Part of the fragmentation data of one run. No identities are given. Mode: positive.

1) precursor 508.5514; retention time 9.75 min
113.139 -> 4.5; 133.087 -> 4.9; 168.175 -> 3.0; 178.912 -> 3.2; 209.068 -> 2.8; 242.282 -> 3.4; 251.143 -> 3.9; 253.257 -> 2.7; 254.244 -> 5.6; 255.246 -> 3.0; 256.242 -> 3.0; 256.270 -> 5.3; 257.179 -> 2.6; 265.190 -> 4.3; 270.296 -> 2.7; 271.286 -> 4.5; 281.296 -> 10.5; 282.282 -> 2.5; 284.296 -> 7.3; 297.076 -> 2.5; 299.325 -> 2.5; 319.922 -> 3.3; 342.075 -> 2.8; 389.170 -> 2.8; 408.150 -> 2.8; 414.376 -> 2.8; 447.397 -> 3.2; 508.545 -> 100.0

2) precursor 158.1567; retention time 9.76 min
116.973 -> 30.8; 117.955 -> 28.2; 158.154 -> 100.0

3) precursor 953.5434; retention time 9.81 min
115.057 -> 18.5; 149.057 -> 10.2; 163.108 -> 49.2; 175.130 -> 12.7; 267.120 -> 10.9; 471.253 -> 13.3; 472.243 -> 14.3; 563.150 -> 16.9; 563.227 -> 87.6; 564.225 -> 56.2; 565.232 -> 11.4; 570.260 -> 13.1; 619.289 -> 100.0; 620.286 -> 39.3; 675.352 -> 53.2; 676.194 -> 12.5; 676.356 -> 33.9; 677.364 -> 14.9; 729.289 -> 75.5; 730.274 -> 33.6; 731.414 -> 57.5; 732.342 -> 13.1; 732.421 -> 41.6; 733.432 -> 23.0; 767.276 -> 10.7; 785.366 -> 40.3; 786.362 -> 39.0; 841.419 -> 24.0

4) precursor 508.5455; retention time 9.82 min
205.203 -> 1.5; 254.226 -> 1.2; 254.252 -> 2.1; 256.267 -> 5.7; 265.175 -> 0.7; 267.032 -> 2.0; 282.272 -> 1.8; 283.285 -> 1.1; 284.247 -> 1.1; 284.279 -> 2.7; 284.300 -> 2.5; 285.280 -> 1.8; 285.305 -> 2.4; 293.210 -> 0.6; 319.339 -> 2.5; 326.353 -> 1.1; 452.484 -> 1.0; 491.509 -> 2.2; 508.543 -> 100.0

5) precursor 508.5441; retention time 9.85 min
195.105 -> 1.7; 197.099 -> 2.2; 219.170 -> 2.0; 225.128 -> 3.4; 256.266 -> 11.2; 259.103 -> 3.4; 266.198 -> 3.6; 271.316 -> 2.0; 284.291 -> 5.6; 285.308 -> 5.6; 354.372 -> 2.2; 359.197 -> 3.0; 375.193 -> 1.8; 447.266 -> 0.6; 448.341 -> 1.6; 485.816 -> 3.4; 488.483 -> 1.9; 491.472 -> 2.6; 506.530 -> 2.8; 508.546 -> 100.0

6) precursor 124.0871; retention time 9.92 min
123.056 -> 3.3; 123.091 -> 14.1; 123.963 -> 5.8; 124.049 -> 4.7; 124.087 -> 100.0

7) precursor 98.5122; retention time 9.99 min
87.002 -> 47.9; 94.018 -> 6.2; 96.508 -> 21.2; 97.009 -> 19.8; 98.512 -> 100.0

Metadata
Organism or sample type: Staphylococcus epidermidis
Instrument: maXis
Medium: Tryptic Soy Broth
Extract: methanol
Material: bacterial culture supernatant extract
Setting: healthy human skin isolate
Title: Staphylococcus healthy skin isolates
MassIVE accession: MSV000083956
